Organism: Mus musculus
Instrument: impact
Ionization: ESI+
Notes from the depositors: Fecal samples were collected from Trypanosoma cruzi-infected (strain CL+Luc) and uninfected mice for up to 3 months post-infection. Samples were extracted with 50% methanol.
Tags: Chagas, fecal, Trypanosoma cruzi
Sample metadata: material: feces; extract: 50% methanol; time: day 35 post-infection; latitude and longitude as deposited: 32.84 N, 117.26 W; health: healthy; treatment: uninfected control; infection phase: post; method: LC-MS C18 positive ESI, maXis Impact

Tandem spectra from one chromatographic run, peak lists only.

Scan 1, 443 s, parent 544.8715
strong (>30%): 543.317 518.340 511.842 511.335 505.323 491.284 487.284 375.202 131.076 117.094

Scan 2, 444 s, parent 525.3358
strong (>30%): 525.335
medium (5-30%): 184.077
weak (<5%): 496.832 496.335 489.326 447.258 389.223 142.943 117.095 104.113

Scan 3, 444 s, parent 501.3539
strong (>30%): 501.357 467.311
medium (5-30%): 499.374 468.316 467.818 131.072
weak (<5%): 499.293 498.365 230.122 117.096

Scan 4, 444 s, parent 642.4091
strong (>30%): 642.406
medium (5-30%): 607.406 606.900 606.397 469.365 165.096 131.075
weak (<5%): 607.899 470.372 103.080

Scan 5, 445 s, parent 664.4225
strong (>30%): 664.422
medium (5-30%): 628.914 628.411 131.075
weak (<5%): 661.394 629.917 629.412 365.206 346.271 103.082

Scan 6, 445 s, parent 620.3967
strong (>30%): 620.395
medium (5-30%): 585.388 584.886 584.386 131.075
weak (<5%): 585.896 540.004 259.143 201.100 103.082

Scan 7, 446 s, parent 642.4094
strong (>30%): 642.408
medium (5-30%): 607.401 606.900 606.398 470.375 469.368 165.095 131.075
weak (<5%): 189.118 117.096

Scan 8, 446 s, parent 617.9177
strong (>30%): 584.888 584.386 131.075
medium (5-30%): 616.365 615.394 614.380 585.389 230.120 201.101 117.096

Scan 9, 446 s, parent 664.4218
strong (>30%): 664.421
medium (5-30%): 629.416 628.912 628.407 131.076
weak (<5%): 661.459 661.406 175.141 117.095 103.081

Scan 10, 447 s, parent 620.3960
strong (>30%): 620.396
medium (5-30%): 585.388 584.886 584.383 131.074
weak (<5%): 371.212 353.202 259.143 117.096 103.080

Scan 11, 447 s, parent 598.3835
strong (>30%): 598.381
medium (5-30%): 562.874 562.372 131.075
weak (<5%): 563.874 563.377 279.234 175.138 117.096 103.079

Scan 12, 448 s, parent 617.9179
strong (>30%): 584.887 584.384 131.074
medium (5-30%): 616.363 615.387 591.392 585.385 233.178 175.134 117.094

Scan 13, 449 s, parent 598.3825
strong (>30%): 598.382
medium (5-30%): 562.873 562.374 131.075
weak (<5%): 569.883 569.379 563.874 563.375 175.140 117.096

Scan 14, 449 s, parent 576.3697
strong (>30%): 576.370
medium (5-30%): 541.360 540.859 540.360 131.075
weak (<5%): 573.332 505.330 117.097 103.081 87.052

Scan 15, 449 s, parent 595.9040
strong (>30%): 562.874 562.370 131.075 117.096
medium (5-30%): 594.346 569.373 563.374 233.179 175.135 157.129

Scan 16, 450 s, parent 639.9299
strong (>30%): 638.386 636.926 636.422 606.898 606.396 449.241 175.138 165.095 131.076 117.095

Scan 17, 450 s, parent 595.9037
strong (>30%): 569.380 562.881 562.373 175.136 117.096
medium (5-30%): 569.882 477.268 157.127 131.075 103.045

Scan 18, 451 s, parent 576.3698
strong (>30%): 576.368
medium (5-30%): 540.358
weak (<5%): 547.370 540.859 491.287 375.196 175.137 131.074 117.096 103.044

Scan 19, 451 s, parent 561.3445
strong (>30%): 561.344 525.337
medium (5-30%): 526.340 525.833 131.075 117.096
weak (<5%): 559.364 532.345 496.327 389.212

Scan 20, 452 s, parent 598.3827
strong (>30%): 598.382
weak (<5%): 593.352 569.377 562.371 477.267 419.229 361.184 175.139 117.094 103.044

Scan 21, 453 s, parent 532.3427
strong (>30%): 532.343 496.334
medium (5-30%): 497.334 496.833 131.075
weak (<5%): 497.838 447.292 403.238 389.257 117.095

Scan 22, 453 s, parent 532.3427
strong (>30%): 532.343 496.834 496.333
medium (5-30%): 497.337
weak (<5%): 497.837 447.294 201.100 131.074 117.094 103.081

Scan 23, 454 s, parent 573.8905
strong (>30%): 572.337 547.876 547.367 540.866 491.287 433.246 375.201 175.137 117.096 103.044

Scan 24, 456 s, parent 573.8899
strong (>30%): 549.330 547.866 547.372 540.357 491.288 433.243 375.202 175.139 117.096 103.044

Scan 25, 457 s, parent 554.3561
strong (>30%): 554.355
weak (<5%): 525.859 525.350 518.340 447.258 389.257 389.218 175.139 131.075 117.097

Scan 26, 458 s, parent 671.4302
strong (>30%): 671.429
medium (5-30%): 636.429 635.922 635.420 131.075
weak (<5%): 669.410 667.902 279.238 189.116 117.094

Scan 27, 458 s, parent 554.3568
strong (>30%): 554.356
weak (<5%): 526.356 525.851 525.352 518.346 389.217 331.177 175.134 131.074 117.096

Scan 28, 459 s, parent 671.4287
strong (>30%): 671.430
medium (5-30%): 636.419 635.921 635.421 131.076
weak (<5%): 279.236 193.118 175.138 117.094 103.044

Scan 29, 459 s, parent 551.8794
strong (>30%): 525.852 525.354 505.299 447.260 389.217 117.097
medium (5-30%): 526.356 175.139 131.077 117.058

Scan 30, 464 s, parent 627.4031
strong (>30%): 627.403
weak (<5%): 598.400 593.351 591.388 535.307 477.266 419.227 175.137 131.075 117.097

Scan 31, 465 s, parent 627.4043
strong (>30%): 627.403
weak (<5%): 598.900 598.400 591.388 535.310 477.268 419.228 361.190 175.138 117.096

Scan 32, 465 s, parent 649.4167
strong (>30%): 649.417
weak (<5%): 620.418 613.402 579.339 471.381 335.259 175.137 157.107 131.076 117.096

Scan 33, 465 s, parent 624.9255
strong (>30%): 622.032 621.417 598.403 419.227 233.178 175.137 117.095
medium (5-30%): 593.355 477.269 361.185

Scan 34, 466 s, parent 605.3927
strong (>30%): 605.390
weak (<5%): 576.385 549.328 491.283 433.242 375.200 175.137 165.095 117.096 103.044

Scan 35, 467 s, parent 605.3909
strong (>30%): 605.390
weak (<5%): 576.384 549.325 491.281 433.246 375.200 175.136 165.094 117.096 103.044

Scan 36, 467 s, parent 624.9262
strong (>30%): 622.031 598.401 175.137 117.096
medium (5-30%): 623.036 621.420 593.351 419.226 361.185 103.045

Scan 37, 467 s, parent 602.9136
strong (>30%): 576.884 576.386 549.322 433.240 375.200 175.137 165.094 157.128 117.096 103.045

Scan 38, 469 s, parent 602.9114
strong (>30%): 601.369 576.891 576.386 491.287 433.244 375.201 317.161 175.138 117.096 103.045

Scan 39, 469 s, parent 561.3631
strong (>30%): 561.363 525.352
medium (5-30%): 558.691 558.360 558.024 526.357 525.856 131.075
weak (<5%): 559.372 175.138

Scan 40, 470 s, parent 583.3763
strong (>30%): 583.376
weak (<5%): 555.375 554.870 554.371 505.301 447.258 389.220 175.136 131.075 117.096

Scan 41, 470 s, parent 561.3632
strong (>30%): 561.362 525.351
medium (5-30%): 559.375 559.033 558.693 558.356 558.025 526.354 525.854 131.075

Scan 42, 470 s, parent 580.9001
strong (>30%): 554.878 554.374 175.138 117.096
medium (5-30%): 505.292 447.254 389.213 331.179 255.158 117.059

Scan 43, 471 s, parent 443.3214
strong (>30%): 151.079
medium (5-30%): 205.126 191.111 177.093 175.152 152.082 149.137 149.100 123.085 109.106

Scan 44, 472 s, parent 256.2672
strong (>30%): 256.266
medium (5-30%): 102.097 88.080
weak (<5%): 116.113 74.066

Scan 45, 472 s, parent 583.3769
strong (>30%): 583.376
medium (5-30%): 554.375
weak (<5%): 554.876 547.361 447.283 389.252 389.216 175.137 117.096 117.061

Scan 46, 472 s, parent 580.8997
strong (>30%): 563.349 554.373 447.262 175.137 117.097
medium (5-30%): 447.298 389.214 331.209 313.196 233.179

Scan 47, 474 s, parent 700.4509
strong (>30%): 700.451
medium (5-30%): 117.097
weak (<5%): 671.447 623.356 447.297 389.254 233.178 175.136 157.105 131.075

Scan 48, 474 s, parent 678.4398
strong (>30%): 678.437
weak (<5%): 642.429 389.255 233.176 175.138 157.107 131.077 117.096 103.045 87.050

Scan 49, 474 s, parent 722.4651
strong (>30%): 722.463
medium (5-30%): 175.138 117.096
weak (<5%): 693.463 667.391 377.182 233.177 186.129 157.108 103.043

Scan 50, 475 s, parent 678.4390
strong (>30%): 678.438
weak (<5%): 642.427 637.374 521.292 405.210 389.251 233.178 175.137 131.075 117.095

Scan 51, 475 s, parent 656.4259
strong (>30%): 656.424
weak (<5%): 651.395 620.917 620.408 313.201 233.180 175.136 131.075 117.097 108.092

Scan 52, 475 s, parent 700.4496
strong (>30%): 700.451
weak (<5%): 681.404 671.449 623.365 565.321 507.281 391.198 233.179 175.138 117.095

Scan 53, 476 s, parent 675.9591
strong (>30%): 649.936 649.439 521.293 463.254 405.214 347.167 233.177 175.137 117.095 103.044

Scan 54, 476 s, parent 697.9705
strong (>30%): 694.967 694.463 681.405 671.455 233.180 175.136 117.096 103.045
medium (5-30%): 671.952 447.293

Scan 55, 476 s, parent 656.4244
strong (>30%): 656.424
weak (<5%): 627.925 627.420 477.271 419.228 313.201 175.137 157.107 117.096 103.044

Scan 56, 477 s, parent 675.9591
strong (>30%): 649.939 649.438 579.340 521.295 347.169 233.179 186.128 175.138 157.109 117.095

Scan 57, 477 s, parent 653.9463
strong (>30%): 651.389 627.421 593.347 477.268 419.233 233.177 175.137 157.126 117.096 103.044

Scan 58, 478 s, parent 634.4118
strong (>30%): 634.411
weak (<5%): 607.360 605.913 605.410 491.284 433.245 375.200 175.138 117.095 103.044

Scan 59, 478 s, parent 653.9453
strong (>30%): 651.398 627.422 593.350 535.311 477.270 419.224 361.183 175.137 117.096 103.045

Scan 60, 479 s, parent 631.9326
strong (>30%): 605.406 433.245 375.201 175.137 117.096 103.044
medium (5-30%): 491.281 389.255 233.179 157.108

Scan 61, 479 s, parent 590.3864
strong (>30%): 590.384 554.373
medium (5-30%): 555.374 554.876 131.075
weak (<5%): 532.685 447.291 233.179 175.137 117.095

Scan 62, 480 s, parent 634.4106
strong (>30%): 634.411
weak (<5%): 605.911 605.412 491.284 433.242 389.253 375.197 175.136 117.096 103.043

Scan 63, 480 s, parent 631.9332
strong (>30%): 607.363 605.910 605.410 549.326 433.242 375.204 233.177 175.137 117.095 103.045

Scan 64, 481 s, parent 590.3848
strong (>30%): 590.384 554.374
medium (5-30%): 555.379 554.875 131.076
weak (<5%): 587.545 555.883 403.228 175.135 117.096

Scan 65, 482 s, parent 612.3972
strong (>30%): 612.399
weak (<5%): 584.398 583.902 583.401 389.256 331.171 279.237 175.137 131.074 117.096

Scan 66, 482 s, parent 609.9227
strong (>30%): 607.056 606.729 583.894 583.393 447.258 233.180 175.137 131.076 117.096 117.059

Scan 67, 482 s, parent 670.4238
strong (>30%): 670.422
medium (5-30%): 668.417 667.914 667.408 635.420 634.919 634.413 175.136 131.075 81.037

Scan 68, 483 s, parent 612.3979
strong (>30%): 612.398
weak (<5%): 583.898 583.397 563.338 505.301 447.290 389.254 389.219 175.137 117.096

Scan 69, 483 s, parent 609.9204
strong (>30%): 607.391 583.903 583.390 447.259 389.253 331.176 186.130 175.138 117.095 117.060

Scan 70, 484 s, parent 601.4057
strong (>30%): 337.208
medium (5-30%): 598.377 505.302 447.254 389.215 355.217 338.211 325.212 319.198 117.095

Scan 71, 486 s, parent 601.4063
strong (>30%): 337.209
medium (5-30%): 599.428 505.302 447.256 355.219 338.213 325.212 319.196 294.119 117.096

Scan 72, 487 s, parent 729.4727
strong (>30%): 729.472
medium (5-30%): 117.096
weak (<5%): 681.401 623.364 565.318 389.253 233.179 186.129 175.138 157.109

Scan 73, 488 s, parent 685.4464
strong (>30%): 685.445
medium (5-30%): 117.096
weak (<5%): 656.444 651.394 593.354 535.306 419.224 389.253 175.138 99.085

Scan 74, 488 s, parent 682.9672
strong (>30%): 679.445 593.348 535.307 419.229 389.252 175.137 117.095 103.044
medium (5-30%): 651.395 147.070

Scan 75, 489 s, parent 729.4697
strong (>30%): 729.470
medium (5-30%): 117.096
weak (<5%): 681.407 389.249 233.179 215.149 175.137 157.109 131.075 99.085

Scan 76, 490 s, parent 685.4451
strong (>30%): 685.445
medium (5-30%): 117.095
weak (<5%): 651.391 535.307 419.225 389.254 313.202 233.178 186.130 175.137

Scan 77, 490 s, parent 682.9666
strong (>30%): 679.457 651.395 593.353 477.269 419.230 233.179 175.137 117.095 115.081 103.044

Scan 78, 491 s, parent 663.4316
strong (>30%): 663.431
weak (<5%): 634.427 549.323 491.281 433.240 389.249 233.176 175.138 117.096 99.085

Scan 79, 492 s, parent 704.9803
strong (>30%): 701.974 701.473 175.139 117.097
medium (5-30%): 703.441 702.473 389.255 233.179 157.133 131.076

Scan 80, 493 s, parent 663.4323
strong (>30%): 663.432
weak (<5%): 607.369 491.279 433.247 375.200 313.200 233.180 175.138 117.096 103.044

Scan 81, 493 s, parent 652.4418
strong (>30%): 650.409 650.080 649.418 648.903 549.323 491.286 375.200 175.137 117.095 103.044

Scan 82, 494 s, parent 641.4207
strong (>30%): 641.419
medium (5-30%): 175.138 117.096
weak (<5%): 612.925 612.411 581.727 581.390 447.257 233.180 99.086

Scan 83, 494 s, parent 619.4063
strong (>30%): 619.405 583.896 583.392
medium (5-30%): 616.393 584.398 447.291 337.236 279.238 131.075 117.096

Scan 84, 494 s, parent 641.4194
strong (>30%): 641.419
medium (5-30%): 117.096
weak (<5%): 621.383 612.920 612.412 505.305 447.257 389.218 313.201 175.136

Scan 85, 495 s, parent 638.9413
strong (>30%): 612.917 612.410 563.344 447.259 389.253 389.220 331.211 175.138 117.096 117.061

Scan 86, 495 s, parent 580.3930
strong (>30%): 563.379 505.333 481.258 447.297 389.252 331.214 175.136 157.128 133.090 117.096

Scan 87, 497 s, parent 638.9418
strong (>30%): 635.411 612.914 612.415 581.247 563.343 505.299 447.259 389.218 175.138 117.096

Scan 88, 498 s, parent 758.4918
strong (>30%): 758.493
medium (5-30%): 175.137 117.096
weak (<5%): 739.444 623.362 447.294 389.252 233.178 186.128 157.109

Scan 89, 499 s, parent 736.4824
strong (>30%): 736.479
medium (5-30%): 117.096
weak (<5%): 447.296 405.213 389.253 313.202 233.179 186.129 175.137 103.045

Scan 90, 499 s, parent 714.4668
strong (>30%): 714.466
weak (<5%): 651.391 419.227 389.254 233.176 186.128 175.136 157.124 117.096 103.044

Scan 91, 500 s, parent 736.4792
strong (>30%): 736.479
medium (5-30%): 117.096
weak (<5%): 695.417 637.384 447.295 405.213 389.253 233.177 175.137 103.045

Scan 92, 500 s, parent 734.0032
strong (>30%): 730.494 447.296 389.254 233.177 175.137 117.096 108.091
medium (5-30%): 695.417 579.340 157.107

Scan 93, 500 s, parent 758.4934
strong (>30%): 758.492
medium (5-30%): 117.096
weak (<5%): 739.446 681.407 623.359 389.251 233.179 186.129 175.137 157.108

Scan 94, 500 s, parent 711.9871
strong (>30%): 535.309 477.270 447.297 419.228 389.253 233.178 175.136 157.125 117.096 103.044

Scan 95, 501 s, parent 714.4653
strong (>30%): 714.466
medium (5-30%): 117.096
weak (<5%): 709.435 651.395 593.350 535.310 477.271 389.254 233.179 175.137

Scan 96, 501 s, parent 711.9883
strong (>30%): 709.438 651.385 593.352 447.294 419.223 233.177 175.136 157.108 117.096 103.044

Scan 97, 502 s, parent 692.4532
strong (>30%): 692.454
weak (<5%): 665.406 607.366 433.240 389.250 375.201 233.181 175.137 157.108 117.096

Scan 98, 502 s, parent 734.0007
strong (>30%): 730.995 730.493 405.208 389.258 175.137 157.127 157.108 117.095
medium (5-30%): 447.295 233.178

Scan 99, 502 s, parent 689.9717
strong (>30%): 665.412 491.285 433.249 313.197 233.180 175.136 157.126 157.110 117.096 103.043

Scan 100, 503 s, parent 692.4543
strong (>30%): 692.453
weak (<5%): 665.414 607.371 549.327 433.244 389.254 233.178 175.137 117.096 103.044
